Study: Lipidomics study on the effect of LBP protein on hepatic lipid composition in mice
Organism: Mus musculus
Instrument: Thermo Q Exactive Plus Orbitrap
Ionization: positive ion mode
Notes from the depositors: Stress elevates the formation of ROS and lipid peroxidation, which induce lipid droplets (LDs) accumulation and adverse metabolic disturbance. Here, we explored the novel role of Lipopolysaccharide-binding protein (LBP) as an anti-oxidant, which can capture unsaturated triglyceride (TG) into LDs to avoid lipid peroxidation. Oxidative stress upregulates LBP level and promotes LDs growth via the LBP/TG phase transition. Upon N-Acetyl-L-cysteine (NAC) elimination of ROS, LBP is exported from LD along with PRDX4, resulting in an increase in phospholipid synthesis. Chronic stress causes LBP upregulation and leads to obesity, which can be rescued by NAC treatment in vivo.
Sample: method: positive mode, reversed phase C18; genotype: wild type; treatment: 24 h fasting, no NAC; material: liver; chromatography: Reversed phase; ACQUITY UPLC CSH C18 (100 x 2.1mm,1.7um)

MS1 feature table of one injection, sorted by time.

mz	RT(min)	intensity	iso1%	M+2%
925.7576	17.13	1.6e6	-	-
226.2041	17.14	1.7e7	20	-
1739.5958	17.14	1.7e7	139	63
1765.6128	17.14	1.6e7	119	-
219.7004	17.14	1.4e7	18	-
963.9123	17.14	1.3e7	43	-
883.7699	17.14	8.8e6	48	-
219.7073	17.14	8.5e6	22	-
219.9512	17.14	8.2e6	-	-
905.9392	17.14	7.3e6	-	-
219.9580	17.14	5.1e6	-	-
552.5062	17.14	2.2e6	-	-
848.8105	17.14	1.7e6	-	-
239.2126	17.14	1.3e6	-	-
210.0791	17.14	1.2e6	-	-
974.9095	17.16	1.5e7	65	-
948.8924	17.16	1.4e7	78	-
1791.6284	17.16	3.9e6	134	-
922.8763	17.16	3.2e6	-	-
937.8951	17.16	3.2e6	-	-
1764.5974	17.16	1.6e6	-	-
239.2186	17.16	1.2e6	-	-
1014.9420	17.17	9.2e6	71	-
1000.9265	17.17	8.7e6	60	-
1100.9781	17.17	8.3e6	65	-
789.7676	17.17	8.0e6	73	-
910.7851	17.17	4.7e6	-	-
1075.9651	17.17	1.9e6	-	-
850.8563	17.19	4.3e6	46	-
864.8716	17.19	3.7e6	81	-
1026.9426	17.19	2.4e6	-	-
1295.1731	17.19	1.9e6	-	-
961.8159	17.19	1.7e6	-	-
1179.0242	17.21	1.5e7	95	-
1006.8783	17.21	9.0e6	-	-
936.8017	17.21	3.1e6	-	-
1040.9567	17.21	2.3e6	77	-
1204.0254	17.21	1.9e6	-	-
1229.0383	17.21	1.1e6	-	-
1183.9809	17.21	1.1e6	-	-
1157.9645	17.23	1.6e6	81	-
1237.1022	17.23	1.4e6	108	-
857.8129	17.24	2.1e6	-	-
856.8104	17.24	2.1e6	-	-
830.7943	17.24	1.2e6	-	-
970.8771	17.26	1.5e7	84	44
1126.9929	17.26	1.3e7	83	-
819.7775	17.26	5.4e6	51	-
1034.9083	17.26	3.3e6	-	-
845.7949	17.26	2.8e6	46	-
1032.8935	17.26	2.8e6	-	-
1206.0421	17.26	2.1e6	-	-
619.5656	17.26	1.6e6	-	-
1280.1831	17.26	1.5e6	-	-
1470.0212	17.26	1.3e6	-	-
600.5064	17.26	1.3e6	-	-
229.7083	17.26	1.2e6	-	-
223.2048	17.26	1.2e6	-	-
1131.9502	17.26	1.1e6	90	-
810.7892	17.28	1.6e7	65	-
866.8143	17.28	1.6e7	58	18
537.5232	17.28	1.1e7	43	-
589.5548	17.28	7.0e6	44	-
1245.1434	17.28	1.2e6	-	-
925.8024	17.30	1.0e7	-	-
1008.8931	17.30	9.6e6	65	-
565.5539	17.30	5.6e6	48	-
591.5699	17.30	3.4e6	39	-
996.8920	17.30	2.4e6	75	-
946.9185	17.30	2.0e6	-	-
869.7414	17.30	1.7e6	-	-
867.7759	17.30	1.7e6	-	-
880.7427	17.30	1.7e6	-	-
978.8445	17.30	1.3e6	-	-
976.8312	17.30	1.3e6	-	-
218.6932	17.30	1.2e6	-	-
853.7273	17.30	1.0e6	-	-
990.8845	17.32	3.1e6	79	-
1205.0388	17.32	2.6e6	-	-
1082.9480	17.32	1.0e6	97	-
964.8677	17.34	9.0e6	74	-
1469.0151	17.34	2.0e6	-	-
1199.0866	17.34	1.2e6	90	-
938.8532	17.35	1.6e7	67	-
1102.9939	17.35	1.2e7	64	30
1028.9557	17.35	6.1e6	72	-
1132.0219	17.35	3.2e6	-	-
1213.1029	17.35	2.4e6	62	-
1133.9626	17.35	1.8e6	-	-
659.5972	17.35	1.8e6	-	-
1107.9493	17.35	1.4e6	-	-
1076.9793	17.35	1.3e6	104	-
940.8668	17.37	1.4e7	-	-
1016.9566	17.37	1.2e7	67	27
1002.9417	17.37	7.9e6	77	35
1042.9726	17.37	5.1e6	72	29
633.5811	17.37	3.9e6	48	-
937.8165	17.37	3.7e6	-	-
233.2120	17.37	3.2e6	-	-
1054.9726	17.37	2.5e6	69	-
